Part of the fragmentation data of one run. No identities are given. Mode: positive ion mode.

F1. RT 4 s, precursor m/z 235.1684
{131.1768, 17} {139.9198, 20} {143.1678, 17} {155.1075, 24} {175.0538, 37} {179.0947, 62} {189.0685, 33} {191.0679, 24} {204.1057, 16} {206.1315, 17}
{207.1279, 18} {210.1405, 18} {211.2631, 20} {214.7947, 18} {217.1898, 100} {229.1566, 21}

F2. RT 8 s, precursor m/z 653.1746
{159.1289, 58} {234.8461, 54} {246.9715, 83} {292.2210, 52} {326.8522, 52} {514.1387, 54} {544.1091, 56} {546.0906, 56} {548.5065, 57} {555.4495, 55}
{559.4610, 53} {562.0529, 52} {567.9240, 92} {572.8248, 100} {588.8761, 63} {590.1376, 54} {609.4738, 52} {619.5828, 54}

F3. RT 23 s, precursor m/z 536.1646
{93.9174, 5} {147.0659, 14} {149.0446, 46} {221.0840, 10} {223.0627, 9} {281.0511, 100} {299.0616, 57} {326.9650, 16} {341.0178, 13} {344.9771, 18}
{415.0361, 54}

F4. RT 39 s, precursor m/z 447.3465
{85.0889, 33} {141.0529, 48} {149.0466, 15} {289.1693, 85} {305.9449, 4} {307.0580, 41} {307.9451, 5} {332.9678, 5} {348.8816, 12} {352.2664, 5}
{363.0333, 4} {388.0725, 4} {390.3089, 8} {402.4049, 9} {403.2132, 5} {428.9942, 15} {430.3676, 19} {431.2744, 100}

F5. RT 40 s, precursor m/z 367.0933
{205.0139, 24} {248.9291, 9} {249.7600, 12} {268.9892, 23} {279.9543, 8} {290.9299, 7} {291.7040, 8} {306.8577, 7} {309.0913, 100} {310.0954, 14}
{321.2864, 7} {323.0565, 7} {325.0597, 11} {333.2982, 6} {338.3533, 14} {340.0751, 49} {349.2830, 83} {350.1627, 7}

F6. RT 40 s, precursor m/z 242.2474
{157.8903, 1} {174.0577, 1} {224.8967, 12} {242.2479, 100}

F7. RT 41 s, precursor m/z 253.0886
{109.1393, 13} {121.0386, 14} {123.0728, 13} {128.9833, 30} {136.9387, 18} {147.1327, 20} {155.1637, 13} {161.2040, 17} {165.0307, 10} {176.9921, 25}
{193.1303, 39} {195.0472, 25} {197.2508, 32} {207.1949, 46} {217.2058, 100} {225.2392, 12} {234.1912, 38} {235.1325, 80}

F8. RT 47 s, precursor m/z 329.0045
{68.9857, 5} {98.9508, 5} {136.9450, 8} {165.0854, 6} {174.8956, 10} {177.0999, 14} {181.1656, 7} {209.1504, 15} {246.7891, 11} {251.0431, 77}
{252.0506, 6} {252.9615, 100} {254.0667, 7} {255.1891, 6} {259.0945, 5} {265.1682, 14} {285.2749, 12} {311.1094, 20}

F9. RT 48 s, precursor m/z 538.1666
{239.1480, 5} {280.9816, 31} {283.0689, 37} {301.0500, 3} {311.2911, 4} {337.2093, 4} {397.8560, 4} {417.2339, 4} {480.8908, 4} {492.4655, 3}
{503.9440, 10} {505.1046, 64} {506.0270, 5} {510.1031, 7} {520.2730, 13} {521.2302, 100}

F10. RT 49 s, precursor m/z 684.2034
{224.9561, 8} {340.9686, 19} {355.0773, 21} {428.0300, 4} {429.0717, 100} {430.0117, 19} {445.2049, 17} {485.5408, 3} {489.0434, 3} {594.0217, 7}
{599.6606, 7} {665.3394, 11} {666.0607, 9} {666.8176, 7}

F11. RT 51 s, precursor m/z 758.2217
{221.0447, 20} {281.0463, 94} {299.0457, 7} {341.0490, 32} {341.8393, 15} {342.9661, 4} {355.1142, 19} {415.0182, 6} {429.2637, 41} {450.2411, 8}
{503.2952, 100} {572.5699, 35} {573.5013, 11} {637.2108, 16} {740.3195, 27} {741.1405, 14}

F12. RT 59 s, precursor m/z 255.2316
{85.1200, 4} {111.0686, 6} {123.1233, 14} {127.1705, 5} {135.1711, 8} {141.0677, 4} {142.0796, 4} {157.0587, 8} {189.1622, 14} {193.1394, 4}
{195.1989, 8} {199.2411, 4} {209.1935, 7} {219.2386, 16} {228.2569, 5} {237.2135, 100} {238.2247, 12}

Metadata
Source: Homo sapiens
Mass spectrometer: LTQ Orbitrap Velos
Time: 7 hours
Material: Calu-3 2B4 cells
Treatment: MERS-CoV delta16 mutant infection
Method: lipidomics, positive mode
Study: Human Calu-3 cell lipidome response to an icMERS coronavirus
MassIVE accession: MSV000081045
